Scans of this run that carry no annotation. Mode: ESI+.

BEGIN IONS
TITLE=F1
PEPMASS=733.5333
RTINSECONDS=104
131.0022 43
149.0116 16
153.0081 9
167.0232 14
169.0173 7
262.7752 6
264.9374 6
274.0898 8
350.9490 9
355.9559 7
376.7422 8
377.0163 18
377.2382 7
378.0153 18
384.3671 8
386.0209 20
413.9715 7
430.8742 7
475.9796 7
516.9579 8
522.9994 6
602.0271 29
621.3998 6
622.0264 100
623.0308 8
624.0479 13
640.9877 24
644.0037 27
END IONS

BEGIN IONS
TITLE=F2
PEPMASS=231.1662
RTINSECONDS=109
86.0961 100
87.1006 30
118.0885 26
132.1000 13
152.0659 13
181.9941 10
182.0669 12
185.1646 12
190.9642 12
192.9764 12
203.1757 15
216.0435 12
END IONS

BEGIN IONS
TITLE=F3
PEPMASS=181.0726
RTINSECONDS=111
97.9689 6
113.9644 17
120.9130 8
124.0488 24
131.9723 9
141.9555 11
142.0589 27
157.9790 12
159.9669 15
164.9827 6
181.0735 100
END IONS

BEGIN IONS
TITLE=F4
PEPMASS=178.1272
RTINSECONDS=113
80.9832 7
91.0538 6
112.9915 6
119.0482 12
149.0124 36
158.9627 4
167.0163 12
168.0229 9
178.1236 100
END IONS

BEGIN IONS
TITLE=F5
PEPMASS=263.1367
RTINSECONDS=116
80.9231 7
120.0476 6
150.0349 4
200.0825 4
203.0306 6
220.0142 5
228.0377 4
242.0968 5
251.0902 8
261.1314 100
261.2864 3
263.1376 35
END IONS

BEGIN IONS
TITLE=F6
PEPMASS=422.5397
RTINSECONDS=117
121.0549 22
128.1057 18
130.9969 55
149.0102 38
164.0942 21
175.0800 22
183.9544 22
186.9644 17
190.9697 16
227.1984 16
241.0715 17
245.9389 17
247.9368 22
268.9359 29
270.9772 22
287.9473 25
292.0966 16
298.8430 36
318.7762 21
323.7862 21
328.9951 20
329.9580 16
330.0539 23
377.0207 100
378.2825 17
386.0261 18
393.9766 28
397.9666 18
END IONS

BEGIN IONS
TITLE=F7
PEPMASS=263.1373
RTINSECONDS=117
84.9564 4
120.0837 5
131.9718 3
158.9762 4
164.9859 4
179.0815 4
190.0958 4
259.8321 2
261.1292 100
261.2442 5
263.1365 27
END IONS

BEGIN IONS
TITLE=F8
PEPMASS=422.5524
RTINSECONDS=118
112.9912 20
131.0012 53
144.0397 20
149.1433 24
167.0270 78
185.0415 21
208.9260 16
212.9180 35
223.0504 17
255.0007 33
267.9442 19
274.9422 21
281.0154 17
283.0583 20
289.0322 17
290.9368 17
317.9945 33
327.6718 22
327.9535 22
328.7183 24
351.9539 18
352.0427 19
358.0133 17
376.7600 66
377.0141 100
380.9413 24
387.0437 40
420.6886 35
END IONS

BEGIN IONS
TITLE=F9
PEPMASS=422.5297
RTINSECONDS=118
85.0514 24
98.9706 22
131.0020 83
131.1505 29
134.0634 26
141.9687 23
149.0119 100
167.0256 72
205.0956 22
228.1082 22
228.9674 23
232.9240 25
247.9256 46
281.0089 28
290.9294 35
305.1359 24
306.0793 23
308.6784 34
309.9623 46
345.1342 24
350.9804 23
371.0554 33
375.2043 25
377.0174 67
383.8503 32
386.0224 27
413.9446 23
413.9893 28
END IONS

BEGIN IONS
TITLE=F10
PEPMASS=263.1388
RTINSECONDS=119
132.0780 7
133.0293 5
145.0671 6
146.0902 4
157.0720 4
158.0376 7
167.0252 4
190.9760 6
194.9479 4
197.0068 6
211.9992 4
229.0252 6
245.2143 4
261.1310 100
263.1402 57
END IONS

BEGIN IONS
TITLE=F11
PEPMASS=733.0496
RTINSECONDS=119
131.0025 18
149.0098 10
223.0473 7
243.9462 10
244.1102 6
246.0824 6
308.7351 8
371.9668 6
376.6581 6
376.7344 9
377.0169 56
378.6886 6
386.0368 7
393.9853 11
475.9933 7
477.9932 7
499.4472 6
542.6785 6
557.8681 7
561.1635 6
602.0393 28
622.0259 100
623.0300 20
640.9961 12
641.4933 7
644.0068 15
664.9637 7
698.0052 6
END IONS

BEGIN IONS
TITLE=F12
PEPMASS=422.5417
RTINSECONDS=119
105.0653 29
131.0020 80
131.9583 25
138.8691 20
149.0127 60
151.0339 24
167.0202 66
194.0714 23
206.9679 24
227.1381 24
227.2010 27
228.9084 24
238.9355 32
289.9394 20
301.1304 28
305.0688 20
307.9975 22
308.9924 29
315.8974 21
336.9548 29
347.0232 20
376.7283 28
377.0124 100
378.2277 22
385.4608 31
386.0256 45
402.1363 29
406.1719 29
END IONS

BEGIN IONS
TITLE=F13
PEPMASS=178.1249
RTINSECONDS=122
89.0620 8
91.0523 9
119.0477 26
125.0175 6
131.0033 25
135.9421 9
149.0074 7
153.9521 7
154.9450 6
157.0224 5
167.0254 25
178.1210 100
END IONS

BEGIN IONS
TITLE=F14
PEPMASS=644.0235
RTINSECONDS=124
215.9896 50
226.9952 48
235.0542 27
245.9390 42
286.8403 37
289.9376 37
298.9991 52
332.0520 43
340.0009 58
384.7965 37
388.8126 37
410.4201 50
421.0067 48
429.9028 38
437.9929 37
446.9025 30
499.9810 50
531.5706 33
540.8851 38
550.2681 33
552.5247 55
553.9951 33
601.4156 42
602.0357 40
622.0229 42
641.0098 100
END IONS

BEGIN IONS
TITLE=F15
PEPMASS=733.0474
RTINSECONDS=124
131.0042 41
149.0131 48
150.0158 13
174.0522 11
349.0086 13
351.9516 10
351.9729 10
352.0462 11
352.1494 16
367.0111 13
375.0114 12
376.7668 12
377.0288 36
377.2192 17
386.0212 26
393.0551 12
421.9789 11
435.9667 14
456.9923 11
500.0854 11
505.8969 12
558.0075 11
562.0187 13
602.0207 19
619.4161 15
622.0341 100
623.0456 26
644.0026 36
END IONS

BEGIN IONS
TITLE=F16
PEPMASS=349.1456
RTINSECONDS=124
116.0353 5
145.9948 6
149.0076 6
165.0566 5
169.1019 14
175.0471 9
185.0890 6
202.1258 4
215.0150 5
229.0177 5
234.0666 6
238.0121 4
255.2085 8
263.9104 4
275.1077 27
305.0319 6
309.0590 7
316.1274 8
323.9218 9
324.9835 7
345.9259 4
346.2772 4
347.1725 11
347.2252 13
349.1444 100
END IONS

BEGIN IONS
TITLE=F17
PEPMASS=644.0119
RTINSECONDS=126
190.0374 9
226.0087 5
235.0364 9
244.9757 6
254.9197 6
298.8392 6
318.8619 7
354.8783 6
397.8842 7
414.9340 6
417.1019 5
431.8574 6
457.0043 5
457.0360 10
460.8434 6
507.5892 11
527.0051 7
602.0036 7
606.2900 5
619.9004 9
622.0308 4
630.1042 7
637.9708 5
642.2634 7
644.0123 100
END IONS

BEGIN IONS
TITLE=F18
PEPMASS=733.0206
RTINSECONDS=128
131.0015 17
149.0148 18
167.0208 16
239.0381 10
240.9451 10
254.1050 9
309.9464 9
327.9937 10
345.8603 14
376.7686 10
377.0172 63
386.0247 27
386.1746 10
402.3975 9
425.9537 11
478.0087 9
540.0072 9
558.0070 13
561.3289 9
582.0161 17
590.5322 12
602.0292 15
619.0375 9
622.0313 100
623.0255 14
640.9990 20
641.5096 26
643.9946 10
END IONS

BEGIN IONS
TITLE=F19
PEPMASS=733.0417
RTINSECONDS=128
81.0695 11
100.9945 12
131.0023 39
137.0095 9
142.8642 9
149.0128 56
204.9700 9
250.9146 11
274.0986 9
286.9174 12
351.9533 13
376.3316 9
376.7064 9
376.8025 13
377.0269 36
386.0266 12
388.0600 10
410.3662 9
477.9958 13
493.2211 8
513.4744 9
539.9822 17
582.0140 10
602.0185 47
622.0327 100
623.0359 22
644.0118 33
722.0176 10
END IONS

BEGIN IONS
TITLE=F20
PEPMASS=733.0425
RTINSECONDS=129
100.9880 7
112.9902 6
131.0028 15
137.8524 8
149.0141 19
167.0230 22
185.0314 6
376.6666 7
376.7360 9
377.0154 43
377.0865 7
379.6672 7
386.0224 17
423.0479 12
475.9971 8
530.1377 9
540.0097 8
540.7841 8
542.0093 10
562.0170 9
575.2119 12
622.0315 100
623.0361 15
624.0597 12
641.0001 9
644.0021 14
650.0149 12
666.8818 7
END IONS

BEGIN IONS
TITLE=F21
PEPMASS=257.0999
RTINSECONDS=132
82.0643 8
99.0420 7
117.0904 8
131.0038 15
146.9982 6
149.0106 18
149.0560 5
161.0677 4
192.0982 5
203.0005 4
209.1490 9
210.0441 6
211.0368 10
222.0787 5
229.0647 4
239.1505 6
246.9012 6
248.8809 5
255.1414 8
257.1006 100
END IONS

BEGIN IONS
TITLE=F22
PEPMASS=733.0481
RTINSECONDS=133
131.0015 20
149.0124 14
167.0202 6
258.0779 6
266.7033 7
358.1545 7
377.0156 35
386.0217 12
397.0136 5
422.5059 6
475.9992 6
479.9847 5
482.9375 6
510.4224 6
519.9917 5
541.9987 6
588.1274 6
601.0093 5
602.0234 8
603.0262 6
621.8950 6
622.0271 100
623.0320 7
641.0024 12
644.0023 29
677.9753 6
697.9890 6
719.1962 6
END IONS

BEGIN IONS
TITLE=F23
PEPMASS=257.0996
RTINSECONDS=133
131.0019 7
166.9761 7
167.0242 8
173.1087 8
184.9879 9
206.9349 8
223.0517 8
231.0132 5
239.1472 19
257.0999 100
END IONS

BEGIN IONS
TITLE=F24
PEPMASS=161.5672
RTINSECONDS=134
87.0437 7
98.0172 10
101.9941 5
116.9696 7
119.0003 16
126.0435 41
139.0535 35
139.1197 11
145.0099 6
148.0561 100
149.0389 10
150.0173 8
151.0320 9
END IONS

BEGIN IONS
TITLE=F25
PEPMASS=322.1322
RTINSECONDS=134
85.0603 5
120.0749 4
123.0253 6
156.0594 3
165.0738 4
167.0724 4
189.0469 4
190.9557 4
193.0998 4
198.0596 3
199.0042 3
227.0216 4
228.9793 6
231.1239 5
238.0480 4
246.9915 6
252.0814 3
257.0342 3
263.1328 4
277.0960 3
291.0809 3
296.2027 3
299.0973 5
299.9104 3
309.9192 4
310.0320 3
320.1389 100
322.1303 10
END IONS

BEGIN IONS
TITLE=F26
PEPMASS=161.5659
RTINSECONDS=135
82.9775 16
92.9442 15
95.0234 18
98.9873 21
100.9921 19
116.9630 19
119.0012 41
126.0441 77
128.9384 23
139.0527 100
145.9829 21
148.0560 54
END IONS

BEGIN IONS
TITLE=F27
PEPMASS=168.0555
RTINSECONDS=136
84.9597 17
88.9891 10
103.9736 7
111.0205 8
127.0642 6
132.9829 8
139.0531 8
139.9799 9
141.1095 6
143.9956 8
148.0537 24
153.0233 7
163.0299 7
168.0557 100
END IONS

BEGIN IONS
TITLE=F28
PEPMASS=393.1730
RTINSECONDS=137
136.0746 7
148.0740 5
150.0294 5
173.0720 5
182.0809 5
200.0727 5
219.1368 5
234.1611 4
234.9399 6
237.0428 5
237.1235 5
248.0946 4
263.1040 5
263.1487 5
279.1358 5
288.1283 6
293.0565 6
319.0977 5
319.1341 15
349.0714 5
357.0755 6
362.1490 5
367.1786 6
371.0794 6
373.0775 4
376.1721 4
391.1932 4
393.1707 100
END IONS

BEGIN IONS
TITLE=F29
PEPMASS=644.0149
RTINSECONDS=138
211.1431 6
261.0551 9
278.0012 6
282.1144 4
293.9615 6
299.0291 7
368.0435 7
370.0558 5
371.9368 6
380.2109 5
408.1535 7
423.5066 6
444.2167 9
452.8484 5
458.7733 6
470.1478 5
490.9770 8
552.4995 8
553.8844 5
576.9907 7
602.9396 7
603.0209 6
619.9680 6
622.0482 6
641.0172 18
641.5047 6
642.3220 4
644.0106 100
END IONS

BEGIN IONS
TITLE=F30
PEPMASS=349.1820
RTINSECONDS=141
129.1035 6
146.0111 7
159.0919 6
161.0614 9
167.0203 6
171.0897 7
197.1314 5
255.9289 8
259.1394 6
264.9688 6
277.0227 6
281.9952 7
305.0858 8
313.1135 7
318.9147 5
325.0603 5
331.1634 6
339.1018 11
341.1682 10
345.9279 5
349.1804 100
END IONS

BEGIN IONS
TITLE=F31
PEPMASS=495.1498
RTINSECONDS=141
97.0636 6
137.0613 6
139.0765 8
149.0107 6
202.0997 8
203.0313 7
213.1375 10
236.0758 7
237.1254 9
243.1233 8
247.0805 6
252.0692 9
291.1152 9
306.1687 6
327.1511 9
346.0973 6
368.2552 8
369.1791 7
375.1967 21
386.9921 6
401.1943 7
407.1917 8
417.1881 7
423.9992 9
449.0043 7
476.1865 8
493.2348 19
495.1560 100
END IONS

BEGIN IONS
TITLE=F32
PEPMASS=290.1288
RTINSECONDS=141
135.0693 13
140.0715 14
143.1204 49
152.0688 12
171.1132 19
175.0048 17
191.0854 17
198.0870 13
227.2107 52
243.1128 18
260.0775 13
273.1318 18
274.8802 14
281.9309 32
288.1423 21
288.2594 15
290.1292 100
END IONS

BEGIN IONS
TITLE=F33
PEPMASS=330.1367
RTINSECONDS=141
116.0698 15
134.0602 11
136.0632 11
145.0482 13
149.0650 24
161.0710 23
175.1001 11
176.0933 13
177.1181 12
179.0801 18
187.0932 34
188.0928 13
196.0874 16
205.0535 16
205.0933 11
207.0926 13
211.0687 32
233.0940 17
234.0990 22
252.0714 19
279.0967 100
280.1020 12
283.1400 14
285.1341 11
293.0646 11
294.1130 11
295.1271 12
328.1130 12
END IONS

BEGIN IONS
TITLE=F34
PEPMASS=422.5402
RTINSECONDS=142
74.9341 14
131.0018 47
142.9380 12
149.0143 48
160.0116 17
162.9659 12
167.0247 56
193.0450 14
222.9660 13
243.9340 16
245.9348 24
254.9270 21
274.9320 22
285.9546 14
289.9437 13
311.9425 13
313.0286 13
338.0001 13
348.9389 16
350.1235 12
367.0184 12
373.9687 17
375.9509 15
376.9678 16
377.0139 100
378.1974 17
408.1457 12
413.1395 18
END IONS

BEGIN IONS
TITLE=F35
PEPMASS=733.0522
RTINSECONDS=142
112.9935 12
127.0870 12
131.0023 28
132.9983 9
143.0716 10
149.0098 24
167.0183 24
185.0310 9
191.0294 15
223.0712 17
332.9504 11
349.0081 10
352.1913 10
377.0196 35
377.0649 10
394.9319 10
437.1216 10
540.0163 11
563.0231 12
575.1176 15
602.0222 19
622.0279 100
623.0327 57
633.1346 10
640.5073 10
641.0114 14
644.0131 39
657.9815 12
END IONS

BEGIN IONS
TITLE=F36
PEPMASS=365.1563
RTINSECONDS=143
130.9991 2
136.0714 2
170.0754 2
181.0377 2
182.9471 2
186.8683 2
187.0575 2
197.0847 2
201.1889 2
205.1028 2
208.0964 2
217.1530 2
225.0859 2
231.0828 2
264.1309 2
275.1114 3
277.0956 3
283.0610 2
292.9659 2
303.9730 2
321.1230 2
332.0026 2
346.0243 2
347.1610 2
362.6799 2
363.0731 2
363.1638 100
365.1574 72
END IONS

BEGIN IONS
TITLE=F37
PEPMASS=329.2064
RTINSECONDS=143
87.0408 2
89.0596 100
90.0638 8
91.0746 2
95.0821 1
107.0700 2
116.0663 2
131.0704 3
132.0730 3
133.0854 84
134.0886 10
152.0963 2
177.1111 36
178.1168 6
193.1037 2
213.1620 2
221.1364 7
223.1361 2
234.1126 2
239.1466 7
252.0440 2
265.1663 3
283.1736 5
284.1789 4
287.0079 2
327.1581 2
327.2014 98
329.2057 7
END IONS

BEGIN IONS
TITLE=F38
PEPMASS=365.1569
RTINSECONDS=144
100.0726 1
104.0737 2
116.0709 1
120.0859 2
132.0889 1
146.0993 2
156.1444 2
192.0960 1
199.0913 1
207.0136 1
207.0534 1
244.0528 1
251.0794 1
258.1918 2
271.0659 3
279.9507 1
305.1599 2
319.1400 4
321.0903 2
321.1341 3
337.1463 2
347.1656 1
348.1441 2
357.6542 2
363.0637 2
363.1627 99
363.2311 2
365.1570 100
END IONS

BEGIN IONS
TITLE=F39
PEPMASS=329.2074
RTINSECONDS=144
87.0447 2
89.0592 88
90.0623 9
91.0763 1
107.0704 4
133.0858 100
134.0880 8
135.0919 2
177.1125 39
178.1194 3
195.1234 5
196.1282 1
221.1418 6
222.1430 1
239.1465 8
283.1750 7
284.1774 2
327.2016 81
329.2102 3
END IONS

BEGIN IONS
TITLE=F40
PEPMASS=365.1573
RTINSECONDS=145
305.1569 8
306.1594 2
363.0805 1
363.1629 100
365.1583 21
END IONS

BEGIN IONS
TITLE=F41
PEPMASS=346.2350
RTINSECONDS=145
87.0443 1
89.0594 42
90.0627 2
107.0697 2
133.0857 44
134.0894 5
135.1006 2
177.1122 18
178.1156 3
183.0710 2
186.1190 1
196.1275 1
221.1381 4
239.1465 3
283.1753 1
327.2024 100
328.2045 32
329.2055 4
330.2066 1
344.2280 5
END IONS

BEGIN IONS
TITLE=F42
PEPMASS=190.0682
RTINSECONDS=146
98.9850 4
112.8408 6
113.0376 6
126.0420 7
139.0522 14
147.0621 8
148.0549 13
155.9780 6
159.0289 5
161.0427 8
162.0621 6
164.1109 5
168.0562 6
177.0064 4
190.0667 100
END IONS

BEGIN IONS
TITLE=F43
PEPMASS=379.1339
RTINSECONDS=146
114.0895 18
125.9920 7
131.0037 14
159.0075 7
160.0948 8
180.1004 9
186.0407 7
189.0425 10
207.0626 7
214.0723 8
217.1541 15
221.0688 7
233.0627 12
235.0638 8
243.0968 8
246.9251 9
249.0351 7
259.1657 25
277.1006 13
283.1322 7
308.7785 11
319.1347 25
319.2298 8
321.1306 8
374.0442 13
375.9695 9
377.1431 79
379.1333 100
END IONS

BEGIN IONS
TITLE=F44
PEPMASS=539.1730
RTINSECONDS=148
149.0100 9
174.1210 7
196.8583 10
209.1093 6
232.9527 7
243.0195 8
243.0614 9
253.0583 11
287.1545 9
307.0143 7
309.1369 6
310.1856 11
311.1626 7
341.3943 12
365.1122 8
371.2012 7
419.2258 33
434.5193 7
436.1747 11
441.5328 8
445.0211 7
448.7260 8
494.1994 8
495.9841 7
508.1149 9
536.1795 9
537.2266 7
539.1712 100
END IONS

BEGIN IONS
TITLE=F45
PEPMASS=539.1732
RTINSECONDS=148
116.0683 7
128.1093 15
157.0632 6
169.0772 8
187.0469 9
193.0704 9
200.7848 8
223.1475 6
237.0682 7
268.9908 6
309.2796 7
320.6712 7
333.8925 8
365.1533 10
375.1245 6
376.9743 6
385.0963 8
394.9455 6
415.9781 7
419.1847 8
429.1449 6
445.1140 11
446.0208 10
497.1572 9
523.2402 8
536.1965 7
537.1921 8
539.1767 100
END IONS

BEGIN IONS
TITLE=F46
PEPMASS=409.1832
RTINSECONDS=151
114.0915 1
133.0137 1
149.0580 1
155.0695 1
174.0692 2
197.1506 1
199.0752 1
216.0800 1
217.1035 1
224.0092 1
237.0688 1
239.0549 1
282.0511 1
283.9941 1
293.1298 1
309.8392 1
313.1528 2
319.1347 2
324.1982 2
327.9594 2
331.1750 1
371.2099 1
378.1533 1
391.1845 2
403.0741 1
406.1602 1
407.1901 92
409.1840 100
END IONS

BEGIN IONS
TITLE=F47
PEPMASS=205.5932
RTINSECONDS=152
116.0663 8
139.0529 41
141.0479 10
143.0003 7
145.0002 7
145.0168 23
148.0564 8
149.1320 7
151.0531 6
158.1214 12
160.0533 7
161.0477 15
161.0663 91
163.0252 17
163.9356 7
164.0210 9
174.0742 9
181.0379 36
181.0793 5
183.0777 100
184.0795 36
187.0325 11
189.0360 25
203.0459 7
END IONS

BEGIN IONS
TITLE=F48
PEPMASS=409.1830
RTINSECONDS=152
129.8520 1
137.0738 1
181.9951 1
187.0719 1
205.0943 1
231.0874 1
271.0312 2
275.1103 1
277.0991 1
303.0694 2
331.1753 1
349.1825 12
350.1770 2
363.0064 1
407.0839 1
407.1882 100
409.1842 79
END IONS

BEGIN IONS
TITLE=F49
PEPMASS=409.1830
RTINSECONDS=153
349.1841 14
350.1895 2
351.1882 1
407.1887 100
409.1852 19
END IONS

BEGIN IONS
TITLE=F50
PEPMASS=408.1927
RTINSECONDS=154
349.1810 51
350.1861 10
408.1922 100
END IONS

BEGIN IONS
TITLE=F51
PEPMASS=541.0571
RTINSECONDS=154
89.0616 2
92.0483 4
99.0415 2
116.0247 2
119.0732 2
131.1101 2
156.0110 39
157.0153 3
158.0114 3
261.1483 2
263.9530 2
270.9793 4
271.0323 100
271.0977 2
272.0031 3
272.0397 6
273.0300 12
273.7820 2
336.0802 2
346.9940 3
361.1322 2
365.9460 2
402.8670 2
408.1630 2
429.0457 2
451.5183 2
471.4998 2
520.1466 2
END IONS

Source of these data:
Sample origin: Homo sapiens
Instrument: maXis impact HD
This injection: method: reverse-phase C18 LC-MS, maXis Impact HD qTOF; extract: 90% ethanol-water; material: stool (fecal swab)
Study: American Gut Phase 1 - Metabolomics
